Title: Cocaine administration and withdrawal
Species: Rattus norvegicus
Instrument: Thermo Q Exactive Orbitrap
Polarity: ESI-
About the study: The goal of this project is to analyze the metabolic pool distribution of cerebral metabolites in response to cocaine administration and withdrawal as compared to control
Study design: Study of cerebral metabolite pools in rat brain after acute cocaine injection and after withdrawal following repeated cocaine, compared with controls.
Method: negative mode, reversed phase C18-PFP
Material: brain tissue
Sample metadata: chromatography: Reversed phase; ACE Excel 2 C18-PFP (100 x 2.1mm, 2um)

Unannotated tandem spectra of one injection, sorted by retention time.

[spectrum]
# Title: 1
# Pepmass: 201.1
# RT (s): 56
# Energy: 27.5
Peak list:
- 156.0 100

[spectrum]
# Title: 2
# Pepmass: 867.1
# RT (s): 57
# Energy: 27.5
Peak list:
- 340.9 9
- 383.1 5
- 412.8 2
- 442.9 6
- 502.9 36
- 545.3 4
- 587.0 12
- 604.9 9
- 647.0 4
- 665.0 100

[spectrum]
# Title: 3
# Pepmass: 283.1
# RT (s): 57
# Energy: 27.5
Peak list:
- 150.9 100
- 151.9 4

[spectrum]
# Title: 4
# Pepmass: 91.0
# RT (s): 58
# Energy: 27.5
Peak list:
- 58.9 7
- 71.0 11
- 89.0 5
- 90.9 100

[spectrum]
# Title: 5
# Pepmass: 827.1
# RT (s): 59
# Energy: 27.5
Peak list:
- 323.2 69
- 341.0 14
- 425.0 4
- 443.0 3
- 503.1 52
- 545.2 27
- 586.4 3
- 587.0 39
- 604.3 3
- 605.0 21
- 665.1 100
- 707.3 26
- 749.1 46
- 767.0 19
- 809.1 9

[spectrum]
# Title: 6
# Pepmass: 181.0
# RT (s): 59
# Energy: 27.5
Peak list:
- 122.0 4
- 136.9 6
- 138.0 61
- 139.0 3
- 180.9 100

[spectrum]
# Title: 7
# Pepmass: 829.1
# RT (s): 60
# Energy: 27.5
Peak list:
- 323.1 27
- 324.1 3
- 340.9 15
- 342.0 3
- 424.9 5
- 503.0 53
- 504.1 13
- 545.2 12
- 546.2 4
- 586.9 20
- 588.1 6
- 604.8 27
- 605.9 8
- 665.0 100
- 666.2 30
- 707.2 7
- 708.1 3
- 749.1 16
- 750.1 9
- 766.9 11
- 768.0 4

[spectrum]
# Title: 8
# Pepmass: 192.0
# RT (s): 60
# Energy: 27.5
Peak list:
- 147.9 100

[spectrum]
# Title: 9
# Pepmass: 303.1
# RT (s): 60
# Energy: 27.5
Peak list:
- 206.0 4
- 223.0 3
- 230.0 18
- 241.9 2
- 268.0 4
- 286.0 100
- 287.0 10

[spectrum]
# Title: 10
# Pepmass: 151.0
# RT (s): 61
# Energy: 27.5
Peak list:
- 50.1 31
- 99.9 36
- 106.9 2
- 121.1 2
- 122.0 3
- 122.9 1
- 124.1 2
- 131.1 1
- 133.0 1
- 136.0 4
- 142.7 10
- 151.0 100

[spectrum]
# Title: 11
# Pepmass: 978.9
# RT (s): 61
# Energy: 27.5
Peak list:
- 545.4 2
- 605.1 3
- 665.1 23
- 749.3 3
- 767.2 8
- 827.1 100

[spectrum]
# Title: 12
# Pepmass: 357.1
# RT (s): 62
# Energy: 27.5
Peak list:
- 277.0 100
- 278.0 15

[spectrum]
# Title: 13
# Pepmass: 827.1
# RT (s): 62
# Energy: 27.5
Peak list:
- 323.2 3
- 341.1 11
- 383.2 6
- 442.9 9
- 485.1 7
- 503.0 61
- 545.3 4
- 587.0 14
- 604.8 5
- 665.1 100
- 707.3 11
- 748.4 5
- 749.1 32
- 766.9 23

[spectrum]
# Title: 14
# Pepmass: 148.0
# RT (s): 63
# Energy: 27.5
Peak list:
- 71.1 2
- 72.0 1
- 100.0 33
- 106.0 1
- 119.0 1
- 120.0 4
- 120.9 2
- 128.9 5
- 148.1 100

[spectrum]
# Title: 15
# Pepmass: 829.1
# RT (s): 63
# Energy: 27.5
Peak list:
- 323.0 26
- 324.0 4
- 341.0 5
- 383.1 2
- 442.9 5
- 485.1 2
- 503.0 50
- 504.1 10
- 545.1 7
- 587.0 20
- 588.1 3
- 604.9 6
- 606.0 3
- 665.1 100
- 666.1 29
- 707.2 5
- 708.3 4
- 749.1 22
- 750.1 9
- 767.0 18
- 768.1 4

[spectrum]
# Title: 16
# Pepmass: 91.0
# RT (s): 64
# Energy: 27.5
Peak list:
- 59.0 6
- 71.0 10
- 89.0 5
- 91.0 100

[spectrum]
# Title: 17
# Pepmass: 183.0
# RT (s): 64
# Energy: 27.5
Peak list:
- 165.0 100

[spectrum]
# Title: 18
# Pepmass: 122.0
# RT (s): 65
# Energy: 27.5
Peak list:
- 76.9 1
- 77.9 10
- 121.9 100

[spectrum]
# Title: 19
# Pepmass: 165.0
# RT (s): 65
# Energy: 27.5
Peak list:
- 120.9 2
- 136.9 69
- 138.0 4
- 149.0 3
- 165.0 100

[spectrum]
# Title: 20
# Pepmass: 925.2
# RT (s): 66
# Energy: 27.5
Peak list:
- 323.1 3
- 341.0 36
- 342.1 3
- 383.2 6
- 425.0 10
- 442.9 9
- 485.1 5
- 503.0 56
- 504.1 11
- 545.2 59
- 546.2 10
- 587.1 18
- 588.1 12
- 604.8 16
- 606.1 5
- 665.0 54
- 666.1 8
- 707.1 100
- 708.2 34
- 749.2 34
- 750.3 13
- 763.1 3
- 767.1 3
- 827.1 11
- 828.1 4
- 865.3 6
- 907.2 37
- 908.1 9

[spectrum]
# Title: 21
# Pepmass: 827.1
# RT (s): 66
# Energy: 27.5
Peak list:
- 340.9 20
- 383.2 4
- 424.8 4
- 443.0 6
- 485.1 4
- 502.9 59
- 545.2 11
- 586.5 4
- 587.2 14
- 604.9 15
- 665.0 100
- 707.3 16
- 749.0 29
- 767.1 20

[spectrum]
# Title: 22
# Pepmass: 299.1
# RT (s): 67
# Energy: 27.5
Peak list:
- 167.0 100
- 167.9 3
- 219.2 2
- 237.1 3
- 239.1 2

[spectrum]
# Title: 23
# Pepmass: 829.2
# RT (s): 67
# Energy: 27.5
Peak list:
- 341.0 13
- 342.0 2
- 383.1 3
- 442.8 8
- 443.6 3
- 485.1 4
- 486.0 3
- 503.0 48
- 504.1 39
- 545.2 4
- 546.2 2
- 587.0 10
- 588.1 8
- 605.0 6
- 605.9 4
- 665.1 83
- 666.1 100
- 707.3 7
- 708.3 10
- 749.1 13
- 750.1 26
- 766.9 12
- 768.0 22
- 809.2 2

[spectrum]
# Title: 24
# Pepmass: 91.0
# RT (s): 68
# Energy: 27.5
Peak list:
- 59.0 8
- 70.9 9
- 89.0 5
- 90.9 100

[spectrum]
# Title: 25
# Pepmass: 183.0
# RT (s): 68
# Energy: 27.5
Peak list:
- 165.0 100

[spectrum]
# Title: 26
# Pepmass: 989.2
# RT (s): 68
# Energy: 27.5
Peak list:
- 323.0 26
- 485.1 5
- 502.8 8
- 587.0 15
- 604.8 7
- 664.9 45
- 707.2 16
- 749.1 29
- 767.1 19
- 827.1 100
- 869.3 7
- 911.0 13
- 928.9 6
- 971.2 4

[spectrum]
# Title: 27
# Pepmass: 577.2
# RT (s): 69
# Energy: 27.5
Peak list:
- 179.0 15
- 220.9 16
- 253.2 3
- 256.2 3
- 280.8 5
- 299.0 2
- 300.2 9
- 322.6 5
- 323.3 4
- 340.9 20
- 383.1 100
- 384.2 11
- 397.1 29
- 398.2 4
- 415.3 13
- 425.2 7
- 442.8 10
- 485.3 3
- 487.2 3
- 559.0 5

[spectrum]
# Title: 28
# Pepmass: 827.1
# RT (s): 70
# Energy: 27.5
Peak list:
- 340.9 9
- 383.2 16
- 412.9 4
- 442.8 12
- 485.1 45
- 503.0 63
- 545.3 36
- 569.2 3
- 574.5 3
- 587.0 21
- 604.9 25
- 647.2 7
- 648.2 3
- 665.0 100
- 707.4 6
- 749.1 67
- 767.1 10
- 791.0 3
- 809.1 28

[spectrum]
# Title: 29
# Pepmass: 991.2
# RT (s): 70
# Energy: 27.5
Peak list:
- 383.1 4
- 384.2 3
- 485.2 44
- 486.2 35
- 503.0 3
- 504.1 3
- 605.0 11
- 606.0 15
- 665.0 31
- 666.1 53
- 707.3 4
- 708.3 8
- 749.1 8
- 750.0 21
- 767.0 3
- 768.0 9
- 827.0 22
- 828.0 100
- 829.0 2
- 870.3 11
- 912.0 40
- 929.2 2
- 930.0 13
- 972.2 2

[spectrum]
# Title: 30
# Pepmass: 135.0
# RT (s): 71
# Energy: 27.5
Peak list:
- 92.0 2
- 134.9 100

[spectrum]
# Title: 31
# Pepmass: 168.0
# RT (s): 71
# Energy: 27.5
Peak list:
- 123.9 100
- 139.1 2
- 148.0 63
- 149.0 3
- 168.0 3

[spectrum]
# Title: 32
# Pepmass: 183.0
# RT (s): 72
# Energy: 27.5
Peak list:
- 164.9 100

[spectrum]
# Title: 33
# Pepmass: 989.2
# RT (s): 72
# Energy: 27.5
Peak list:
- 341.0 2
- 383.2 6
- 485.2 53
- 503.0 11
- 545.2 6
- 575.0 2
- 587.0 2
- 605.0 26
- 647.2 4
- 665.0 89
- 707.3 9
- 749.0 28
- 766.9 13
- 827.0 100
- 869.3 11
- 911.1 30
- 929.0 11
- 971.1 2

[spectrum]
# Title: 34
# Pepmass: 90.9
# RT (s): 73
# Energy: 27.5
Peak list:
- 58.9 8
- 71.0 10
- 88.9 5
- 90.9 100

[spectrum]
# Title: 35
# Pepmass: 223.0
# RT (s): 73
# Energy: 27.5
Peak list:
- 205.0 32
- 206.0 100

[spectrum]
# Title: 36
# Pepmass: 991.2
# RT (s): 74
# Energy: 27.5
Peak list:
- 341.0 2
- 383.2 4
- 384.3 3
- 485.1 31
- 486.2 30
- 503.0 12
- 504.1 8
- 545.2 3
- 546.4 3
- 605.0 10
- 606.0 15
- 665.1 41
- 666.1 79
- 707.4 4
- 708.3 9
- 749.1 11
- 750.1 21
- 767.2 6
- 768.0 11
- 827.2 33
- 828.1 100
- 869.6 3
- 870.3 11
- 911.4 13
- 912.1 37
- 929.4 4
- 930.0 16
- 972.2 3

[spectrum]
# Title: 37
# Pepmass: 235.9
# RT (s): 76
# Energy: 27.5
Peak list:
- 147.9 70
- 164.0 2
- 174.0 12
- 191.1 17
- 192.0 100
- 220.2 3

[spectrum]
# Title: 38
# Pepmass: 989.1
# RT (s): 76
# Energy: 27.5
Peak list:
- 341.1 3
- 383.2 5
- 442.9 3
- 485.2 34
- 502.9 15
- 545.3 11
- 574.9 4
- 586.8 3
- 604.9 30
- 647.2 5
- 665.0 100
- 707.2 7
- 749.1 26
- 767.2 9
- 827.0 82
- 869.3 5
- 911.1 29
- 929.0 12
- 971.1 3

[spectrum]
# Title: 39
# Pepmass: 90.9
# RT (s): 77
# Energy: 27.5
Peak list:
- 59.0 6
- 70.8 10
- 89.0 4
- 91.0 100

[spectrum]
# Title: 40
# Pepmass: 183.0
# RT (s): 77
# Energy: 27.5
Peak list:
- 139.0 3
- 165.0 100

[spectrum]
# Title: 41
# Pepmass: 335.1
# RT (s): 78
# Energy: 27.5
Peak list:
- 142.0 3
- 154.0 3
- 184.9 100
- 292.1 2

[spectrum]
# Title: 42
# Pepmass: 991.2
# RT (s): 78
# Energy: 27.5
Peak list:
- 503.1 18
- 504.1 13
- 545.2 14
- 546.2 8
- 575.2 8
- 576.1 6
- 604.9 23
- 605.9 22
- 647.1 6
- 648.1 8
- 665.0 64
- 666.1 77
- 667.1 6
- 707.2 12
- 708.4 10
- 749.0 20
- 749.9 26
- 767.0 12
- 768.0 10
- 827.1 61
- 828.1 100
- 829.1 12
- 870.3 8
- 911.2 16
- 912.1 41
- 930.0 12
- 971.2 9
- 972.1 11

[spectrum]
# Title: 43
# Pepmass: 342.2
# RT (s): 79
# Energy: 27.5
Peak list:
- 132.1 4
- 226.1 36
- 227.1 100
- 228.3 8
- 297.1 6
- 298.3 5
- 324.1 6

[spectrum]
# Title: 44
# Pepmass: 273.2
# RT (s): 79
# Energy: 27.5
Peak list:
- 201.1 100

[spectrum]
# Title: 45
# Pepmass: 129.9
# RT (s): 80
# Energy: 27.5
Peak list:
- 130.2 100

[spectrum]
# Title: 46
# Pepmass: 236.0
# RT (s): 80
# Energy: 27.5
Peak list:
- 192.1 100

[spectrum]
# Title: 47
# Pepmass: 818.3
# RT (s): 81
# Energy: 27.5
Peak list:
- 485.2 3
- 617.4 5
- 626.1 6
- 656.1 27
- 677.2 26
- 698.2 17
- 707.2 11
- 737.2 100
- 738.4 5
- 739.2 2
- 758.2 42
- 779.2 81
- 788.2 37

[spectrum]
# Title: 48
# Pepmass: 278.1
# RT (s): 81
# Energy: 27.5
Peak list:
- 101.0 6
- 116.0 13
- 158.1 7
- 161.0 11
- 188.0 100
- 200.1 4
- 218.0 13
- 230.0 48
- 260.0 10

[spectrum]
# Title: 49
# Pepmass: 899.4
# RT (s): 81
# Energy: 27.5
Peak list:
- 485.3 3
- 647.2 9
- 698.2 8
- 707.1 4
- 737.2 42
- 758.2 22
- 758.8 3
- 779.2 23
- 779.9 4
- 788.2 12
- 818.2 100
- 819.4 3
- 827.1 6
- 839.4 58
- 860.3 82
- 869.2 33

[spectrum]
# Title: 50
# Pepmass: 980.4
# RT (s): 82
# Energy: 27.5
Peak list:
- 485.1 3
- 647.1 2
- 728.3 10
- 737.2 3
- 758.3 3
- 779.2 6
- 788.1 9
- 788.8 7
- 818.2 31
- 839.4 41
- 860.2 23
- 861.1 2
- 869.5 27
- 899.4 100
- 920.2 55
- 921.0 3
- 941.2 68
- 941.8 14
- 950.3 26
- 951.0 3

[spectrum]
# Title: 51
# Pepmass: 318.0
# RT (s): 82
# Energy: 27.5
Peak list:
- 274.0 100
